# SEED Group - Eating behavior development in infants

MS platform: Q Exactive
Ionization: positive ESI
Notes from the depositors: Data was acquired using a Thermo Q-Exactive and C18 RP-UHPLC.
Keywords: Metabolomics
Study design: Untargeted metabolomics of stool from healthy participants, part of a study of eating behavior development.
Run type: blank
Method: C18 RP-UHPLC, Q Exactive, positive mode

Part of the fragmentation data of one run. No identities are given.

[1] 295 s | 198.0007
174.9849=100 | 125.0025=73 | 198.0008=40 | 158.0029=35 | 106.9920=32 | 176.0134=19 | 84.9598=15 | 97.0077=11 | 175.9556=10 | 156.9747=7 | 170.1174=7 | 163.9632=5 | 184.9605=5 | 179.9904=4

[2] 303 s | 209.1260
84.9597=100 | 143.9967=30 | 102.9702=18 | 209.1264=14 | 125.9862=12 | 120.9807=8 | 184.9692=8 | 186.9649=8 | 85.9631=4 | 185.9690=4 | 145.0006=4 | 162.0074=3 | 112.0759=2 | 164.1071=2

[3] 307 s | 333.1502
333.1511=100 | 287.1158=87 | 135.0029=75 | 227.2007=61 | 149.0599=24 | 269.1053=18 | 243.1264=15 | 305.1263=7 | 236.9654=7 | 123.1169=4 | 150.0627=4 | 95.0853=4 | 112.1124=4 | 218.1209=4

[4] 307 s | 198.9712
125.0025=100 | 158.0029=48 | 106.9919=44 | 176.0133=28 | 174.9850=26 | 97.0076=17 | 84.9597=12 | 175.9553=7 | 74.0966=7 | 176.9807=7 | 184.9608=3 | 78.9971=3 | 128.9508=3 | 156.9746=3

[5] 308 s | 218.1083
200.1280=100 | 218.1082=63 | 172.9525=15 | 84.9598=14 | 154.9413=9 | 200.9258=8 | 180.9314=7 | 199.9980=5 | 149.0122=4 | 200.1655=4 | 201.1314=4 | 84.0809=4 | 190.0873=4 | 208.9268=3

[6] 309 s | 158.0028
125.0025=100 | 97.0076=44 | 106.9919=43 | 78.9972=8 | 112.1120=5 | 102.0913=4 | 84.9597=3 | 90.9766=3 | 86.0965=3 | 112.0756=2 | 148.0185=2 | 56.9652=2 | 128.0193=2 | 84.0808=2

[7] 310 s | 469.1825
133.0647=100 | 469.1842=57 | 319.1172=38 | 171.1377=20 | 137.0067=6

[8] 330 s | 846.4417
119.0856=100 | 135.0803=26 | 415.2114=11 | 120.0890=4 | 281.1375=2 | 796.1215=2 | 69.0339=2 | 127.1444=2 | 148.9166=2 | 453.9633=2 | 201.9957=2 | 81.0339=2 | 85.0288=2 | 166.8457=2

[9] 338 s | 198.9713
125.0026=100 | 158.0030=45 | 106.9920=41 | 176.0134=25 | 174.9849=18 | 97.0077=14 | 84.9598=12 | 74.0967=10 | 176.9808=7 | 175.9559=6 | 163.9631=5 | 184.9600=4 | 170.1173=4 | 100.0758=3

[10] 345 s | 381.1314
381.1316=100 | 312.8777=16 | 171.1381=5 | 362.8572=3 | 340.8740=3 | 352.8714=3 | 119.1404=3 | 241.8782=3 | 162.1633=2 | 242.7549=2 | 79.0240=2

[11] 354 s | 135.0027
84.9598=100 | 71.0293=31 | 102.9703=22 | 56.9653=11 | 120.9809=10 | 80.0345=7 | 111.0206=7 | 83.0379=5 | 86.0966=4 | 125.9863=4 | 92.9497=4 | 88.0756=4 | 135.0027=4 | 105.0698=3

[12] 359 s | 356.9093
90.9766=100 | 220.9346=66 | 288.9207=23 | 320.8583=6 | 227.1269=2 | 133.0849=2 | 89.0597=2 | 309.9054=1 | 146.1769=1 | 81.0699=1 | 63.0239=1 | 50.9330=1

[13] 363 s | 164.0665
100.0243=100 | 118.0348=38 | 121.0647=28 | 113.9638=13 | 84.9597=13 | 82.0139=12 | 56.9652=10 | 120.0254=10 | 140.0295=9 | 111.0202=8 | 131.9741=7 | 123.0400=7 | 148.0864=6 | 105.0334=6

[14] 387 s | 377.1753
377.1754=100 | 227.2008=47 | 308.9059=27 | 290.8962=25 | 90.9765=5 | 169.9127=3 | 57.0705=3 | 90.9859=3 | 57.9001=2

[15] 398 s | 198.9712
125.0025=100 | 158.0029=54 | 106.9919=40 | 74.0967=32 | 176.0133=30 | 97.0076=17 | 100.0756=14 | 84.9597=13 | 174.9851=10 | 170.1170=9 | 90.9767=7 | 163.9630=4 | 153.1016=4 | 152.1072=4

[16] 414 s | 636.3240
567.2764=100 | 549.2663=36 | 475.1911=17 | 305.0442=17 | 568.2803=15 | 531.2551=5 | 287.0354=5 | 419.1322=4 | 89.0603=3 | 572.2727=3 | 626.3308=3 | 513.2463=3 | 310.1595=3 | 144.9775=3

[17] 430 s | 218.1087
200.1281=100 | 218.1076=76 | 82.9450=26 | 201.1308=6 | 172.9530=6 | 183.2128=5 | 121.0650=5 | 90.9764=5 | 87.0443=5 | 177.1709=4 | 144.0825=4 | 84.0811=4

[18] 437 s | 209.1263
84.9599=100 | 143.9970=32 | 209.1264=29 | 102.9703=21 | 125.9863=15 | 120.9807=6 | 145.0011=4 | 85.9632=4 | 112.0757=4 | 164.1069=3 | 162.0075=3 | 149.0598=3 | 150.0915=2 | 117.9595=2

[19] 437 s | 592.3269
119.0856=100 | 133.0650=15 | 279.1231=12 | 308.6553=3 | 86.8537=3 | 99.7152=2 | 74.2173=2 | 82.4976=2 | 64.6528=2 | 97.1511=2 | 54.8609=2 | 55.2842=2 | 59.6291=2 | 53.3810=2

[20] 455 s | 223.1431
155.9747=100 | 177.9566=68 | 200.9723=67 | 156.9827=37 | 113.9637=29 | 141.9588=26 | 223.1425=25 | 159.9692=24 | 174.9931=18 | 137.9642=16 | 159.9466=12 | 132.9587=11 | 153.9593=11 | 131.9742=11

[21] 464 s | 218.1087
200.1281=100 | 218.1081=84 | 82.9450=33 | 95.0491=5 | 200.0706=5 | 76.0776=5 | 72.0812=4 | 196.8145=4 | 70.0659=4 | 149.0111=4 | 138.9869=4 | 172.1332=4 | 163.0178=4

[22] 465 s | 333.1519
333.1524=100 | 227.2014=32 | 135.0027=22 | 149.0598=17 | 129.9875=12 | 90.9770=5 | 216.1227=4 | 199.1465=4 | 292.8630=3

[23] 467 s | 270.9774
135.0029=100 | 184.8900=4 | 57.0705=4 | 95.0855=3 | 136.0070=3 | 128.8648=2 | 134.0186=2 | 120.0010=2 | 71.0858=2

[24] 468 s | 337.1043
337.1039=100 | 290.8959=14 | 184.8886=10 | 188.2156=7 | 129.1012=7 | 288.1719=6 | 137.0442=6

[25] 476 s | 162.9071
105.0337=100 | 121.0651=90 | 116.0533=80 | 118.0648=62 | 150.0504=59 | 154.9358=54 | 84.9601=50 | 105.9190=49 | 74.9716=45 | 52.9979=44 | 64.0874=43 | 52.0735=41 | 55.9728=41

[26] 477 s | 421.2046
421.2018=100 | 227.2020=42 | 80.9480=21 | 90.9768=10 | 226.9507=7 | 146.9810=7 | 317.6761=5 | 354.2896=5 | 408.0659=5 | 57.0701=4 | 64.0666=4 | 87.9139=4

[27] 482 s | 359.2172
359.2142=100 | 184.8885=18 | 301.2118=17 | 159.8380=4 | 163.0342=4 | 67.9794=4 | 92.9490=4 | 82.8841=3

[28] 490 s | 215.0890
215.0896=100 | 157.0261=13 | 125.0056=9 | 86.0969=9 | 198.1483=9 | 126.0547=8 | 170.0648=6 | 95.0492=6 | 84.0808=6 | 196.0986=6 | 98.0963=5 | 126.0915=5

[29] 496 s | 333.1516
333.1515=100 | 129.9877=18 | 227.2009=18 | 149.0596=11 | 286.8604=5 | 62.9820=3 | 135.0028=3 | 309.8739=3 | 300.9297=3 | 90.9766=3 | 107.9668=3 | 104.9895=3 | 99.8723=3 | 66.0601=3

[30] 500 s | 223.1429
155.9747=100 | 200.9722=74 | 177.9563=56 | 156.9827=32 | 137.9644=18 | 174.9927=17 | 223.1430=17 | 113.9635=16 | 132.9590=15 | 159.9689=14 | 141.9585=10 | 159.9457=10 | 131.9743=9 | 153.9589=9

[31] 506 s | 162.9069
121.0649=100 | 105.0333=75 | 116.0528=56

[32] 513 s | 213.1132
213.1133=100 | 88.0757=7 | 126.0549=6 | 111.0438=6 | 89.0599=5 | 93.1242=5 | 147.1298=5 | 194.0799=5 | 204.1523=4 | 154.0867=4 | 112.0758=4 | 166.0859=4 | 93.0693=4 | 183.0908=4

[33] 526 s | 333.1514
333.1515=100 | 129.9876=26 | 227.2005=16 | 62.9820=5 | 90.9767=4 | 312.9293=3 | 96.9229=3 | 128.0401=3 | 126.9009=3 | 68.0175=2

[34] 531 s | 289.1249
289.1251=100 | 90.9767=14 | 184.8899=13 | 107.9663=4 | 62.9330=3

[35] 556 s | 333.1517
129.9875=100 | 333.1513=99 | 90.9767=22 | 62.9821=20 | 197.9749=9 | 227.2013=5 | 128.9534=4 | 281.1946=4 | 64.9470=4 | 88.8821=4 | 185.0452=4 | 94.0814=3 | 131.1431=3

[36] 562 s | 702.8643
226.9517=100 | 90.9766=58 | 158.9643=55 | 59.0496=10 | 533.5028=7 | 294.9363=6
